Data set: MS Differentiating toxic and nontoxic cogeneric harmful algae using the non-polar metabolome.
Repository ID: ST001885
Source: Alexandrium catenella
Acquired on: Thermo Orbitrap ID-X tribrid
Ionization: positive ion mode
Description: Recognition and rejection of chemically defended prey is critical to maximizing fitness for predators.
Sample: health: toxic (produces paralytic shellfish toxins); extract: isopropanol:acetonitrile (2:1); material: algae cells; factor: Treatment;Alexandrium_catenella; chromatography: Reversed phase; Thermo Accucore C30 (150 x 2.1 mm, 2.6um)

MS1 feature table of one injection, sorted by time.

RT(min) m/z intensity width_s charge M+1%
1.85 520.384 1.2e6 4 1 30
1.85 284.331 7.9e5 3 1 25
1.85 425.215 5.9e5 3 1 20
1.85 403.233 5.9e5 3 1 18
1.85 458.322 5.1e5 3 2 55
1.86 570.421 4.1e6 3 1 31
1.86 854.584 3.4e6 3 1 41
1.86 343.332 5.6e5 5 1 19
1.87 810.557 4.0e6 4 1 43
1.87 554.426 4.5e5 3 1 27
1.88 766.531 4.4e6 4 1 43
1.88 526.395 3.8e6 3 1 30
1.89 510.400 5.1e5 3 1 39
1.89 395.277 4.2e5 4 - -
1.90 641.188 3.0e6 3 1 36
1.90 482.369 2.2e6 4 1 25
1.90 712.442 1.0e6 3 1 34
1.90 466.374 5.9e5 4 1 17
1.90 512.356 5.6e5 3 1 23
1.90 626.426 4.7e5 3 1 39
1.90 534.400 4.5e5 3 1 15
1.91 418.353 5.9e5 5 1 22
1.91 422.348 5.4e5 3 1 30
1.91 701.246 4.6e5 3 1 64
1.92 468.389 7.6e5 7 - -
1.92 391.262 3.8e5 3 - -
1.93 438.342 1.3e6 6 1 29
1.93 1040.630 4.5e5 3 1 43
1.94 546.400 4.2e6 4 1 32
1.94 607.183 3.6e6 4 1 40
1.94 391.263 1.8e6 3 1 26
1.94 685.251 1.6e6 4 1 46
1.94 647.175 9.9e5 4 1 50
1.94 625.193 9.6e5 4 1 40
1.94 581.399 8.2e5 5 1 52
1.94 1249.379 6.0e5 3 1 91
1.94 642.220 5.7e5 4 1 41
1.94 996.604 5.0e5 3 1 59
1.94 804.568 4.4e5 3 1 44
1.94 666.220 4.4e5 4 1 55
1.94 515.424 3.9e5 4 - -
1.95 502.374 3.1e6 4 1 31
1.95 760.542 1.0e6 3 1 41
1.95 402.358 9.5e5 3 1 21
1.95 360.362 7.3e5 3 1 30
1.95 952.578 5.2e5 4 1 52
1.95 530.405 4.0e5 3 1 33
1.96 458.348 2.0e6 4 1 27
1.96 556.384 9.5e5 3 1 32
1.96 486.379 6.0e5 3 1 29
1.96 529.440 4.9e5 4 - -
1.96 908.552 4.5e5 3 1 58
1.96 716.516 2.2e6 3 1 40
1.96 394.316 8.7e5 3 1 22
1.96 864.526 4.3e5 3 1 53
1.97 672.489 4.3e6 3 1 33
1.97 414.321 3.0e6 3 1 24
1.97 456.368 1.6e6 3 1 25
1.97 470.384 1.0e6 3 1 32
1.97 370.295 6.9e5 3 1 19
1.97 337.237 6.5e5 3 1 21
1.97 442.353 6.0e5 3 1 23
1.97 790.589 6.0e5 6 - -
1.97 398.326 5.6e5 3 1 25
1.97 369.264 5.0e5 3 1 32
1.97 834.615 4.1e5 7 - -
1.97 419.277 3.8e5 3 1 34
1.98 325.358 2.0e6 3 1 23
1.99 677.424 2.3e6 3 1 23
1.99 736.521 4.3e5 6 - -
2.00 746.563 8.5e5 7 - -
2.00 590.390 8.0e5 3 1 39
2.00 840.477 5.4e5 3 1 64
2.00 580.343 4.5e5 3 - -
2.00 672.417 4.3e5 3 - -
2.00 629.384 4.0e5 2 - -
2.01 1001.722 7.9e5 3 1 49
2.01 350.290 4.0e5 3 - -
2.02 979.740 2.3e6 3 1 53
2.02 702.536 1.4e6 6 1 29
2.02 652.442 1.0e6 3 1 37
2.02 864.626 9.4e5 2 1 31
2.02 820.599 8.8e5 3 1 42
2.02 604.442 5.3e5 6 1 47
2.02 712.463 5.3e5 2 - -
2.02 692.494 5.1e5 6 1 52
2.02 173.449 4.3e5 3 - -
2.02 908.652 4.1e5 3 - -
2.03 963.567 4.4e6 3 2 143
2.03 1278.745 4.1e6 3 1 94
2.03 574.395 2.4e6 4 1 36
2.03 570.458 2.3e6 7 1 31
2.03 535.321 2.3e6 3 1 44
2.03 614.484 1.9e6 6 1 37
2.03 630.379 1.8e6 4 1 36
2.03 658.510 1.7e6 6 1 44
2.03 570.358 1.3e6 3 1 41
2.03 297.082 8.1e5 3 - -
2.03 966.045 6.8e5 3 2 92
2.03 517.310 6.7e5 3 - -
2.03 571.342 5.3e5 3 - -
2.03 595.342 4.9e5 3 1 53
2.03 630.355 4.7e5 3 - -
2.04 463.131 3.7e6 3 1 8
2.04 732.547 2.0e6 3 1 33
2.04 480.157 1.6e6 3 1 23
2.04 776.573 1.4e6 3 1 28
2.04 371.101 1.2e6 3 1 20
2.04 604.406 1.1e6 3 1 31
2.04 445.120 1.1e6 3 1 34
2.04 464.130 1.1e6 3 - -
2.04 1283.700 6.3e5 3 1 46
2.04 977.583 5.4e5 4 2 108
2.04 752.473 5.1e5 3 - -
2.04 181.122 4.8e5 3 - -
2.04 1306.776 4.7e5 5 1 94
2.04 654.458 4.5e5 2 1 27
2.04 560.416 4.2e5 5 1 58
2.05 508.188 8.3e5 3 - -
2.05 223.064 6.1e5 3 - -
2.05 501.340 5.5e5 3 1 31
2.05 656.437 4.4e5 3 - -
2.05 602.427 4.3e5 5 1 37
2.06 526.431 2.6e6 6 1 33
2.06 688.521 1.9e6 3 1 44
2.06 251.047 4.5e5 3 - -
2.06 524.416 4.3e5 3 - -
2.07 644.494 2.4e6 3 1 33
2.07 517.393 6.2e5 2 - -
2.08 600.468 3.6e6 3 1 30
2.08 482.405 2.9e6 6 1 28
2.08 438.379 2.2e6 6 1 26
2.08 480.389 1.3e6 3 1 26
2.08 615.404 1.0e6 3 1 42
2.08 588.411 9.2e5 4 1 37
2.08 522.436 7.7e5 3 1 36
2.08 466.410 4.6e5 4 1 23
2.08 422.384 4.4e5 6 - -
2.08 556.442 3.6e6 3 1 32
2.08 391.263 1.5e6 3 1 34
2.08 562.402 8.5e5 3 1 35
2.08 457.314 7.6e5 3 1 29
2.08 385.343 4.6e5 2 - -
2.08 378.358 4.3e5 6 - -
2.08 607.183 4.1e5 3 1 48
2.09 472.363 1.1e6 4 1 20
2.09 436.363 1.1e6 3 1 28
2.09 520.355 8.5e5 3 1 32
2.09 671.272 6.7e5 3 1 35
2.09 758.505 6.3e5 3 1 33
2.09 333.300 5.3e5 6 1 19
2.09 350.326 5.2e5 7 1 33
2.09 492.324 3.9e5 3 - -
2.10 512.416 4.3e6 3 1 26
2.10 701.246 3.2e6 3 1 53
2.10 394.353 1.2e6 6 1 27
2.10 413.287 1.0e6 3 1 26
2.10 746.520 9.3e5 3 1 54
2.10 626.426 8.1e5 4 1 48
2.10 663.170 7.5e5 3 1 48
2.10 377.326 6.5e5 7 - -
2.10 682.215 4.7e5 3 1 53
2.10 1298.395 4.3e5 3 1 91
2.10 1281.368 4.2e5 3 1 100
2.10 443.334 3.8e5 3 1 30
2.11 468.389 4.4e6 3 1 26
2.11 641.188 3.3e6 3 1 40
2.11 473.345 6.2e5 3 1 21
2.11 640.180 6.1e5 3 - -
2.11 540.447 5.3e5 5 1 29
2.11 478.410 5.2e5 3 1 43
2.12 429.319 9.7e5 3 1 23
2.12 496.421 6.8e5 3 1 27
2.12 407.337 6.0e5 3 1 25
2.12 399.377 5.7e5 3 1 22
2.12 1063.633 5.6e5 3 1 50
2.12 635.466 4.5e5 2 - -
2.13 424.363 4.0e6 3 1 27
2.13 452.395 7.1e5 3 1 33
2.14 380.337 3.0e6 3 1 20
2.14 618.379 1.9e6 2 1 45
2.14 363.310 1.7e6 3 1 32
2.14 408.368 1.1e6 4 1 31
2.14 548.301 1.1e6 3 1 36
2.14 531.274 1.1e6 3 1 36
2.14 364.306 9.2e5 3 - -
2.14 576.332 7.9e5 3 1 43
2.14 386.378 7.3e5 3 1 30
2.14 632.395 6.9e5 3 1 53
2.14 385.292 6.9e5 3 - -
2.14 450.415 4.9e5 2 - -
2.14 696.447 4.2e5 4 1 33
2.15 364.342 1.3e6 3 - -
2.15 856.557 1.2e6 3 1 61
2.15 596.416 1.0e6 4 1 47
2.15 420.311 7.3e5 3 1 22
2.15 474.778 6.0e5 4 2 49
2.15 878.641 5.6e5 3 1 47
2.15 473.779 5.4e5 4 2 79
2.15 341.266 3.8e5 3 1 27
